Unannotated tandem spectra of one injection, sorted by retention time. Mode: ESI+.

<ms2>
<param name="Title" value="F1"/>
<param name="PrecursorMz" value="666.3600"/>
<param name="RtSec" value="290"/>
<mz>509.180 565.245 621.307 666.364</mz>
<intensity>12 8 87 100</intensity>
</ms2>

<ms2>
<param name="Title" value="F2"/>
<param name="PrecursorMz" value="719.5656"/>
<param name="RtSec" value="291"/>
<mz>184.073 701.555 719.565</mz>
<intensity>44 5 100</intensity>
</ms2>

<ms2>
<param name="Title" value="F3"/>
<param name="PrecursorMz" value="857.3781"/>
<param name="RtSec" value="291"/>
<mz>195.036 237.082 719.260 857.377</mz>
<intensity>20 100 3 39</intensity>
</ms2>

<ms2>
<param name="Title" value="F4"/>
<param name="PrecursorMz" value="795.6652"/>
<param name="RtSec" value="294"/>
<mz>117.092 175.133 233.174 291.216 483.349 778.633 795.661</mz>
<intensity>4 8 6 4 100 32 58</intensity>
</ms2>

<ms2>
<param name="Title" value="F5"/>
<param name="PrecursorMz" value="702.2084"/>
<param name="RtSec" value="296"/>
<mz>184.073 223.064 266.999 281.049 297.082 341.016 355.069 371.099 429.088 445.119 643.279 644.284 667.166 702.207</mz>
<intensity>62 12 15 23 14 33 80 59 54 44 7 14 11 100</intensity>
</ms2>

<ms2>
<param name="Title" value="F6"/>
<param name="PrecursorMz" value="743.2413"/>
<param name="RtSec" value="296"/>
<mz>59.064 122.078 123.089 184.084 481.140 500.870 623.432 637.171 661.283 671.177 683.256 683.318 683.459 743.234</mz>
<intensity>11 1 2 1 2 2 2 2 3 3 3 2 3 100</intensity>
</ms2>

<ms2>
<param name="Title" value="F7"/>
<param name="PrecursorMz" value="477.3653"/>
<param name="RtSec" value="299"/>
<mz>59.063 195.035 223.049 271.202 335.174 361.094 417.155 445.365 460.284 477.369</mz>
<intensity>67 5 3 3 4 4 15 3 3 100</intensity>
</ms2>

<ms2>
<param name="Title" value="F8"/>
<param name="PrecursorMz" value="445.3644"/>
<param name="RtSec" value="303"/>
<mz>137.058 165.090 207.143 263.198 296.995 340.956 341.004 385.350 399.352 403.351 417.371 427.355 428.372 445.364</mz>
<intensity>7 9 11 17 11 6 7 11 7 16 23 18 16 100</intensity>
</ms2>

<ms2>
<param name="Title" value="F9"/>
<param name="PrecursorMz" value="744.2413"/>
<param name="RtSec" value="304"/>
<mz>59.063 147.079 155.064 184.074 355.054 355.071 429.083 619.079 625.412 633.054 681.910 709.529 727.522 744.244</mz>
<intensity>8 3 5 9 8 14 20 13 13 18 4 7 4 100</intensity>
</ms2>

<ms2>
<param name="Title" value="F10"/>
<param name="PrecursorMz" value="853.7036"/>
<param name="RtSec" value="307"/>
<mz>117.092 175.132 233.174 291.220 541.390 836.675 853.702</mz>
<intensity>3 9 7 4 100 37 73</intensity>
</ms2>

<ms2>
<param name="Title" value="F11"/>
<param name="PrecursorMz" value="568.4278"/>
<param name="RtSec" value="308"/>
<mz>262.711 476.347 551.439</mz>
<intensity>33 100 96</intensity>
</ms2>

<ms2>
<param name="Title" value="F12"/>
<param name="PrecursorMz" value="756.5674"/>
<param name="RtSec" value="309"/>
<mz>184.074 229.195 285.244 463.440 514.431 545.498 638.448 639.436 639.481 694.495 697.493 697.533 698.526 739.372</mz>
<intensity>36 6 5 5 5 30 13 14 15 5 5 14 100 5</intensity>
</ms2>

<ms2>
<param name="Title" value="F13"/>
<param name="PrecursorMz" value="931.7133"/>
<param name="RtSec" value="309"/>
<mz>277.214 647.386 647.427 647.448 697.522 697.556 768.379 855.363 871.418 871.470 871.518 914.655 914.695 931.717</mz>
<intensity>8 7 29 18 8 4 5 9 10 63 6 19 16 100</intensity>
</ms2>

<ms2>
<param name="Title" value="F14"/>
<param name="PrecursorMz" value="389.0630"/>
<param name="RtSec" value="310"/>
<mz>116.968 134.979 195.035 371.051 389.062</mz>
<intensity>30 5 100 24 7</intensity>
</ms2>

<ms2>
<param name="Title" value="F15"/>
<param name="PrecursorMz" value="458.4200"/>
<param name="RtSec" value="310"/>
<mz>57.083 59.054 98.098 111.049 156.140 174.147 264.195 325.311 325.349 423.393 440.419 458.418</mz>
<intensity>1 2 1 2 5 12 1 19 1 2 5 100</intensity>
</ms2>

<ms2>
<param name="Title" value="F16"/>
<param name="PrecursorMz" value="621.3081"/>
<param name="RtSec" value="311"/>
<mz>223.049 271.201 279.112 324.901 335.176 397.061 427.004 453.126 509.182 509.210 526.210 565.241 603.034 621.305</mz>
<intensity>6 5 10 3 7 3 7 8 31 3 3 26 2 100</intensity>
</ms2>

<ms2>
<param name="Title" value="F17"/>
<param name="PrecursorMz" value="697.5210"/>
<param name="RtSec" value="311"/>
<mz>514.456 638.447 697.518</mz>
<intensity>24 37 100</intensity>
</ms2>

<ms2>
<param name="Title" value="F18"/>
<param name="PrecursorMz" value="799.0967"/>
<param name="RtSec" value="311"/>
<mz>217.018 411.043 587.052 605.071 780.539 781.092 781.535 799.096</mz>
<intensity>57 100 13 27 3 5 3 17</intensity>
</ms2>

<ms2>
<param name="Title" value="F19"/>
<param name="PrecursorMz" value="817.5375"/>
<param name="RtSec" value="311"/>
<mz>219.173 470.221 503.278 576.251 632.336 688.382 697.532 713.482 713.507 744.442 759.546 759.587 800.510 817.545</mz>
<intensity>29 9 11 10 30 73 27 16 17 14 16 13 14 100</intensity>
</ms2>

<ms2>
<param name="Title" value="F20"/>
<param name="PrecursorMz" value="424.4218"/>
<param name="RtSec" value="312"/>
<mz>59.063 133.087 149.032 195.035 230.240 239.151 364.187 407.270 407.326 407.336 407.384 424.426</mz>
<intensity>100 6 8 16 11 23 8 14 8 14 20 91</intensity>
</ms2>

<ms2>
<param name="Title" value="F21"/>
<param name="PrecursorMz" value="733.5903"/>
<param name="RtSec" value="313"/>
<mz>184.073 675.538 733.583</mz>
<intensity>35 100 33</intensity>
</ms2>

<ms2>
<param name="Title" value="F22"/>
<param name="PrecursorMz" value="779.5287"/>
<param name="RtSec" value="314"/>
<mz>184.073 185.074 514.449 585.511 638.442 638.464 638.514 697.517 717.498 719.263 779.523</mz>
<intensity>10 2 7 2 17 4 2 52 2 2 100</intensity>
</ms2>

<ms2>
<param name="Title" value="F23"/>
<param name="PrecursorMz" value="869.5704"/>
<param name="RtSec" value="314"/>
<mz>184.072 675.540 869.567</mz>
<intensity>18 100 12</intensity>
</ms2>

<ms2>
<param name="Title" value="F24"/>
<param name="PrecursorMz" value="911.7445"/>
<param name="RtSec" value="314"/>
<mz>117.091 175.130 233.174 291.215 349.258 599.432 894.718 911.742</mz>
<intensity>5 9 7 5 5 100 36 90</intensity>
</ms2>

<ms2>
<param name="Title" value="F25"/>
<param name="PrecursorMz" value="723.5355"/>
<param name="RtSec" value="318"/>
<mz>540.471 664.461 723.534</mz>
<intensity>27 36 100</intensity>
</ms2>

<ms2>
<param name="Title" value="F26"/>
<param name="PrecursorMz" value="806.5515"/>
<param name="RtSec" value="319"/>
<mz>184.073 222.087 341.119 537.336 550.338 606.410 621.429 650.432 661.458 664.485 665.462 724.536 748.543 806.547</mz>
<intensity>18 3 2 5 3 2 3 5 7 2 5 10 6 100</intensity>
</ms2>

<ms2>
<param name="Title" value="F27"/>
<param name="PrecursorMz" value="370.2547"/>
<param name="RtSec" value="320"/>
<mz>86.098 118.922 136.935 162.946 180.958 184.076 222.025 240.031 262.251 352.254 353.277 353.349 361.250 370.256</mz>
<intensity>2 6 2 35 4 3 8 5 15 2 2 4 26 100</intensity>
</ms2>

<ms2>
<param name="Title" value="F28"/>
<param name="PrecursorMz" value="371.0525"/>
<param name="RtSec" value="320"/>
<mz>59.063 116.969 162.946 180.958 195.034 262.250 263.255 268.946 310.996 329.004 329.017 353.047 361.751 371.053</mz>
<intensity>11 34 20 5 68 8 5 9 8 12 8 6 20 100</intensity>
</ms2>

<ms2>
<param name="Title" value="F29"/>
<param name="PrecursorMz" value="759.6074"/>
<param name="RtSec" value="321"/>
<mz>184.073 701.553</mz>
<intensity>32 100</intensity>
</ms2>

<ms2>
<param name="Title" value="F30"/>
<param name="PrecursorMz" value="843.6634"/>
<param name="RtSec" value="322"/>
<mz>184.073 444.211 447.261 503.289 559.375 649.449 664.460 723.528 724.527 739.499 783.545 785.577 826.629 826.676</mz>
<intensity>9 19 7 51 70 8 14 34 4 100 35 19 41 5</intensity>
</ms2>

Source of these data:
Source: Homo sapiens
Material: fasted plasma
Method: positive mode QTOF
Clinical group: healthy control
Data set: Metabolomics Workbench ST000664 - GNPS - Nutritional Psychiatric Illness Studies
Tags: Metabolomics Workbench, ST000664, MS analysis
